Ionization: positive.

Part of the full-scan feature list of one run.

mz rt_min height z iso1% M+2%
558.297 6.30 7.6e3 2 41 -
148.532 6.30 7.3e3 - - -
444.367 6.30 6.1e3 1 29 -
685.384 6.30 5.3e3 - - -
414.752 6.30 4.6e3 2 58 -
317.612 6.30 4.3e3 - - -
326.110 6.30 4.2e3 - - -
362.518 6.30 4.2e3 - - -
527.805 6.30 3.8e3 - - -
502.104 6.31 2.4e4 - - -
258.643 6.31 1.7e4 - - -
297.148 6.31 1.3e4 2 31 -
522.796 6.31 1.2e4 1 37 -
805.465 6.31 1.2e4 2 82 -
503.279 6.31 1.1e4 - - -
268.318 6.31 8.8e3 - - -
485.781 6.31 7.9e3 - - -
767.482 6.31 7.7e3 - - -
336.218 6.31 7.2e3 - - -
926.517 6.31 7.0e3 1 44 -
275.637 6.31 6.9e3 - - -
291.618 6.31 6.8e3 2 28 -
159.947 6.31 6.4e3 - - -
792.436 6.31 5.7e3 - - -
314.027 6.31 5.6e3 - - -
290.176 6.31 5.1e3 - - -
143.953 6.31 4.9e3 - - -
478.554 6.31 4.4e3 - - -
682.086 6.31 4.2e3 - - -
357.859 6.31 3.9e3 - - -
295.645 6.31 3.5e3 - - -
269.643 6.31 2.2e4 2 28 -
289.177 6.31 2.0e4 2 43 -
177.957 6.31 1.9e4 - - -
525.300 6.31 1.9e4 2 42 -
499.476 6.31 1.7e4 - - -
499.576 6.31 1.5e4 - - -
351.202 6.31 1.4e4 3 65 -
534.790 6.31 1.3e4 1 32 13
342.337 6.31 1.3e4 1 21 -
763.260 6.31 1.1e4 2 81 -
521.637 6.31 1.1e4 3 76 -
543.271 6.31 9.5e3 2 58 -
772.465 6.31 9.3e3 - - -
516.047 6.31 8.9e3 - - -
997.679 6.31 7.5e3 1 49 -
275.634 6.31 7.3e3 - - -
260.658 6.31 6.5e3 - - -
730.407 6.31 6.3e3 2 66 -
507.557 6.31 6.0e3 - - -
296.056 6.31 5.4e3 - - -
552.265 6.31 4.8e3 - - -
540.308 6.31 4.4e3 - - -
599.690 6.31 4.3e3 - - -
992.239 6.31 4.3e3 - - -
516.647 6.31 4.0e3 3 79 -
791.947 6.31 3.9e3 - - -
681.423 6.31 3.7e3 3 134 -
557.799 6.32 1.7e4 - - -
374.188 6.32 1.3e4 - - -
557.289 6.32 8.8e3 - - -
493.794 6.32 8.6e3 - - -
603.411 6.32 6.9e3 - - -
796.973 6.32 6.7e3 - - -
641.361 6.32 6.3e3 - - -
140.543 6.32 6.1e3 - - -
298.144 6.32 5.7e3 - - -
772.956 6.32 5.7e3 2 89 -
136.931 6.32 5.1e3 - - -
275.134 6.32 3.7e3 - - -
564.315 6.32 2.4e4 - - -
598.279 6.32 1.2e4 - - -
564.773 6.32 5.6e3 - - -
783.953 6.32 4.5e3 - - -
544.778 6.32 4.0e3 - - -
789.483 6.33 8.1e3 - - -
475.217 6.33 7.3e3 - - -
566.297 6.33 6.9e3 - - -
783.967 6.33 4.7e3 - - -
648.461 6.33 4.2e3 - - -
784.966 6.33 3.9e3 2 63 -
768.507 6.33 3.5e3 - - -
775.985 6.33 1.9e4 2 85 -
277.665 6.33 1.1e4 2 35 -
595.270 6.33 8.8e3 - - -
529.316 6.33 5.6e3 - - -
374.691 6.33 5.3e3 - - -
402.357 6.34 1.9e4 1 22 -
318.614 6.34 9.3e3 - - -
602.273 6.34 8.9e3 - - -
586.305 6.34 7.5e3 1 29 -
553.792 6.34 6.3e3 2 63 -
296.622 6.34 3.9e3 - - -
301.635 6.34 1.7e4 2 46 -
559.384 6.34 1.2e4 - - -
240.099 6.34 1.1e4 - - -
502.345 6.34 8.5e3 - - -
416.774 6.34 6.6e3 2 39 -
778.983 6.34 5.2e3 2 107 -
665.258 6.34 4.8e3 - - -
619.264 6.34 4.8e3 - - -
664.240 6.34 4.4e3 - - -
520.834 6.34 3.7e3 - - -
522.589 6.35 2.2e4 - - -
604.436 6.35 7.0e3 - - -
306.130 6.35 6.8e3 - - -
504.346 6.35 4.5e3 - - -
603.297 6.35 1.9e4 1 21 -
400.546 6.35 8.8e3 - - -
618.250 6.35 4.6e3 - - -
555.292 6.36 1.0e4 1 24 -
272.666 6.36 8.2e3 2 47 -
532.619 6.36 5.3e3 - - -
299.167 6.36 4.6e3 - - -
399.250 6.36 2.7e4 - - -
560.412 6.36 1.2e4 1 28 8
611.249 6.36 7.6e3 1 34 -
365.135 6.36 6.8e3 - - -
553.314 6.36 5.7e3 - - -
471.330 6.37 2.5e4 - - -
516.387 6.37 2.0e4 1 26 -
509.286 6.37 6.6e3 1 27 -
488.585 6.37 4.7e3 - - -
315.182 6.37 4.2e3 - - -
393.255 6.37 3.4e3 - - -
123.040 6.37 8.8e3 - - -
465.260 6.37 5.4e3 1 23 -
437.199 6.37 4.6e3 - - -
237.002 6.37 3.5e3 - - -
383.279 6.38 2.4e4 - - -
384.307 6.38 1.2e4 1 25 -
271.154 6.38 8.8e3 1 21 -
61.008 6.38 7.0e3 - - -
356.277 6.38 5.0e3 - - -
227.127 6.38 3.8e3 - - -
255.945 6.38 6.7e3 - - -
82.015 6.38 4.5e3 - - -
97.992 6.39 2.7e4 - - -
167.013 6.39 9.1e3 - - -
272.933 6.39 4.5e3 - - -
158.961 6.39 4.3e3 - - -
84.960 6.39 2.0e4 - - -
277.216 6.39 1.1e4 - - -
301.073 6.39 3.9e3 - - -
214.918 6.40 2.4e4 1 6 -
337.273 6.40 2.0e4 1 21 -
142.976 6.40 1.9e4 - - -
317.208 6.40 1.7e4 1 18 -
303.233 6.40 7.7e3 1 24 -
239.966 6.40 5.8e3 - - -
217.104 6.40 3.7e3 - - -
473.265 6.40 2.1e4 1 22 -
435.287 6.40 2.1e4 - - -
547.234 6.40 1.3e4 - - -
531.269 6.40 1.3e4 1 26 -
110.009 6.40 1.1e4 - - -
143.996 6.40 1.1e4 - - -
246.125 6.40 7.3e3 - - -
626.378 6.40 6.6e3 - - -
170.098 6.40 6.2e3 - - -
283.223 6.40 4.2e3 - - -
338.274 6.40 3.8e3 - - -
385.190 6.41 6.2e3 1 22 -
170.095 6.41 5.8e3 - - -
283.227 6.41 4.2e3 - - -
209.188 6.41 4.0e3 - - -
274.121 6.41 3.9e3 - - -
134.117 6.41 3.9e3 - - -
198.938 6.41 3.9e3 - - -
284.330 6.42 8.7e3 1 25 -
536.229 6.43 6.6e3 - - -
260.133 6.43 2.2e4 - - -
581.250 6.43 4.1e3 - - -
480.705 6.44 1.8e4 - - -
498.228 6.44 1.1e4 - - -
372.347 6.44 1.1e4 1 23 -
510.354 6.44 6.4e3 - - -
480.820 6.44 4.5e3 - - -
448.341 6.44 3.6e3 - - -
251.645 6.44 1.3e4 2 46 -
457.202 6.44 1.0e4 - - -
629.313 6.45 2.4e4 - - -
314.642 6.45 9.8e3 - - -
308.294 6.45 8.3e3 1 24 -
512.314 6.45 7.8e3 2 77 -
612.320 6.45 4.6e3 - - -
426.567 6.45 4.5e3 - - -
321.209 6.45 3.7e3 - - -
544.762 6.45 1.4e4 - - -
539.281 6.45 7.8e3 2 48 -
331.126 6.45 6.3e3 - - -
645.282 6.45 4.3e3 - - -
422.302 6.45 3.9e3 - - -
263.237 6.45 3.7e3 - - -
331.619 6.46 6.0e3 - - -
757.918 6.46 5.1e3 2 79 -
476.366 6.46 4.6e3 - - -
304.627 6.46 3.6e3 - - -
591.796 6.46 3.4e3 - - -
322.631 6.46 2.4e4 2 34 -
289.654 6.46 2.3e4 2 30 -
623.296 6.46 1.8e4 1 27 -
955.543 6.46 1.3e4 1 43 -
528.363 6.46 1.1e4 - - -
590.328 6.46 1.1e4 1 40 25
506.797 6.46 5.7e3 - - -
288.642 6.46 5.5e3 - - -
583.812 6.46 4.4e3 2 66 -
321.213 6.46 4.3e3 - - -
429.779 6.46 4.2e3 2 61 -
470.289 6.46 4.0e3 2 76 -
288.138 6.46 3.6e3 - - -
368.350 6.46 3.6e3 - - -
778.946 6.46 3.5e3 - - -
625.453 6.47 2.1e4 1 29 -
524.157 6.47 1.8e4 - - -
184.073 6.47 1.7e4 - - -
533.843 6.47 1.3e4 2 39 -
284.292 6.47 1.3e4 - - -
273.667 6.47 1.3e4 - - -
533.340 6.47 1.2e4 1 44 -
518.779 6.47 1.0e4 - - -
526.892 6.47 8.8e3 - - -
280.959 6.47 8.6e3 - - -
240.099 6.47 8.5e3 - - -
290.639 6.47 6.9e3 2 35 -
836.499 6.47 5.9e3 2 93 -
759.964 6.47 4.4e3 2 103 -
387.200 6.47 3.7e3 - - -
491.310 6.47 2.1e4 2 63 -
439.798 6.47 1.7e4 - - -
801.999 6.47 1.5e4 2 94 -
417.236 6.47 1.4e4 1 21 -
533.837 6.47 1.3e4 2 40 -
913.529 6.47 1.2e4 1 50 17
373.870 6.47 1.1e4 3 54 -
239.639 6.47 1.1e4 - - -
282.652 6.47 1.0e4 2 31 -
717.945 6.47 1.0e4 2 74 -
518.773 6.47 9.6e3 - - -
508.285 6.47 8.6e3 - - -
805.001 6.47 8.0e3 2 90 -
271.650 6.47 7.9e3 - - -
507.289 6.47 6.9e3 - - -
477.779 6.47 6.6e3 - - -
247.630 6.47 6.5e3 - - -
479.291 6.47 5.6e3 - - -
331.624 6.47 5.3e3 - - -
521.830 6.47 5.3e3 - - -
759.972 6.47 5.2e3 2 88 -
875.586 6.47 4.9e3 1 38 -
981.601 6.47 4.7e3 1 70 -
395.256 6.47 4.2e3 - - -
550.817 6.47 3.6e3 2 89 -
456.216 6.48 1.9e4 - - -
420.285 6.48 1.5e4 1 24 -
434.203 6.48 1.5e4 - - -
474.226 6.48 1.2e4 - - -
552.317 6.48 1.1e4 2 58 -
510.285 6.48 1.0e4 2 56 -
364.260 6.48 8.3e3 1 17 -
770.961 6.48 7.8e3 2 94 -
736.918 6.48 7.6e3 2 74 -
476.748 6.48 4.4e3 - - -
578.279 6.48 3.7e3 - - -
257.601 6.48 8.2e3 - - -
251.152 6.48 7.0e3 - - -
315.143 6.48 4.4e3 - - -
628.287 6.48 4.3e3 - - -
159.946 6.48 3.5e3 - - -
494.219 6.49 6.7e3 1 35 -
230.638 6.49 6.5e3 - - -
451.210 6.49 5.3e3 - - -
566.316 6.49 3.6e3 - - -
260.658 6.49 2.3e4 2 26 -
644.261 6.49 6.2e3 - - -
480.566 6.50 1.5e4 - - -
260.149 6.50 1.2e4 - - -
506.278 6.50 9.0e3 - - -
630.317 6.50 6.2e3 - - -
494.316 6.50 5.5e3 - - -
539.241 6.50 5.5e3 - - -
645.274 6.50 5.1e3 - - -
625.393 6.50 6.1e3 - - -
564.298 6.50 5.4e3 1 37 -
301.624 6.50 3.6e3 - - -
321.210 6.51 2.5e4 - - -
198.940 6.51 1.4e4 - - -
101.949 6.51 1.2e4 - - -
231.907 6.51 8.8e3 - - -
280.093 6.51 8.2e3 - - -
167.991 6.51 7.2e3 - - -
316.065 6.51 5.4e3 - - -
594.352 6.52 1.0e4 1 34 -
548.373 6.52 6.8e3 1 33 -
626.375 6.52 4.7e3 1 30 -
81.521 6.52 2.1e4 - - -
480.534 6.53 8.1e3 - - -
428.336 6.53 6.7e3 - - -
305.663 6.53 5.9e3 2 42 -
427.304 6.53 5.9e3 - - -
363.316 6.53 5.3e3 - - -
414.357 6.53 4.4e3 1 30 -
436.292 6.53 4.4e3 - - -
518.255 6.53 1.7e4 1 20 -
300.992 6.53 7.4e3 1 22 -
457.205 6.53 5.0e3 - - -
406.277 6.54 2.1e4 1 19 -
468.307 6.54 8.6e3 1 21 -
319.223 6.54 4.4e3 - - -
279.229 6.54 4.2e3 - - -
399.178 6.55 8.2e3 - - -
383.406 6.55 5.0e3 - - -
279.233 6.55 4.5e3 - - -
301.144 6.55 4.0e3 - - -
289.654 6.56 1.1e4 - - -
452.372 6.56 9.9e3 1 29 -
255.942 6.56 5.8e3 - - -
411.093 6.56 1.1e4 1 40 21
491.244 6.56 6.6e3 1 20 -
151.034 6.57 4.3e3 - - -
275.155 6.57 3.8e3 - - -
621.298 6.57 4.5e3 1 33 -
272.933 6.57 3.8e3 - - -
326.378 6.58 4.6e3 1 26 -
319.136 6.58 3.8e3 2 31 -
637.263 6.58 5.0e3 1 30 -
512.305 6.59 6.8e3 2 60 -
255.945 6.59 5.5e3 - - -
562.244 6.59 9.3e3 - - -
546.278 6.60 9.7e3 1 27 -
252.640 6.61 7.5e3 - - -
414.361 6.61 4.8e3 - - -
358.367 6.61 1.4e4 1 24 52
520.233 6.61 6.5e3 - - -
464.703 6.62 2.6e4 1 10 -
292.300 6.62 1.4e4 1 23 -
464.818 6.62 8.7e3 - - -
572.452 6.62 5.9e3 1 35 -
461.232 6.62 5.1e3 - - -
483.288 6.62 1.3e4 2 53 -
482.233 6.62 1.2e4 - - -
243.644 6.62 1.1e4 2 44 -
443.246 6.62 9.6e3 - - -
441.206 6.62 7.8e3 1 19 -
565.256 6.62 6.3e3 - - -
310.309 6.62 6.1e3 1 23 -
632.218 6.62 3.4e3 - - -
446.303 6.63 5.2e3 - - -
592.324 6.63 3.6e3 - - -
528.342 6.63 1.0e4 1 21 -
273.663 6.64 2.3e4 2 31 -
293.663 6.64 2.1e4 2 28 -
507.359 6.64 1.3e4 - - -
309.280 6.64 1.0e4 - - -
272.659 6.64 1.0e4 2 42 -
780.507 6.64 5.3e3 1 44 -
450.295 6.65 9.2e3 1 17 -
253.633 6.65 5.7e3 - - -
128.019 6.65 5.7e3 - - -
490.292 6.65 4.2e3 - - -
126.990 6.65 3.5e3 - - -
375.250 6.66 9.5e3 1 18 -
125.085 6.66 5.4e3 - - -
406.266 6.66 4.8e3 - - -
229.142 6.66 3.7e3 - - -
246.129 6.66 5.8e3 - - -
217.107 6.66 4.2e3 - - -
272.936 6.66 3.9e3 - - -
736.481 6.67 6.6e3 1 46 -
143.996 6.67 1.1e4 - - -
594.307 6.67 7.6e3 - - -
184.002 6.67 6.8e3 - - -
510.585 6.67 6.4e3 - - -
283.661 6.67 5.6e3 - - -
605.545 6.67 4.7e3 - - -
360.362 6.68 1.5e4 1 23 -
475.279 6.68 6.9e3 - - -
692.456 6.69 6.5e3 1 39 -
371.276 6.70 2.2e4 1 19 -
722.499 6.70 5.8e3 1 42 -
305.266 6.70 2.3e4 1 18 5
350.326 6.70 2.3e4 1 21 -
349.294 6.70 1.4e4 - - -
252.646 6.70 6.1e3 - - -
151.096 6.70 5.8e3 - - -
343.223 6.70 4.5e3 1 29 -
305.269 6.71 2.1e4 1 19 6
243.647 6.71 9.0e3 - - -
252.640 6.71 5.8e3 2 51 -
544.330 6.71 5.5e3 - - -
125.082 6.71 5.4e3 - - -
394.351 6.71 5.4e3 - - -
293.611 6.71 4.9e3 2 32 -
464.703 6.72 2.0e4 1 8 -
460.221 6.72 1.1e4 - - -
483.287 6.72 9.3e3 2 63 -
464.818 6.72 4.9e3 - - -
73.532 6.72 4.2e3 - - -
228.233 6.72 1.1e4 - - -
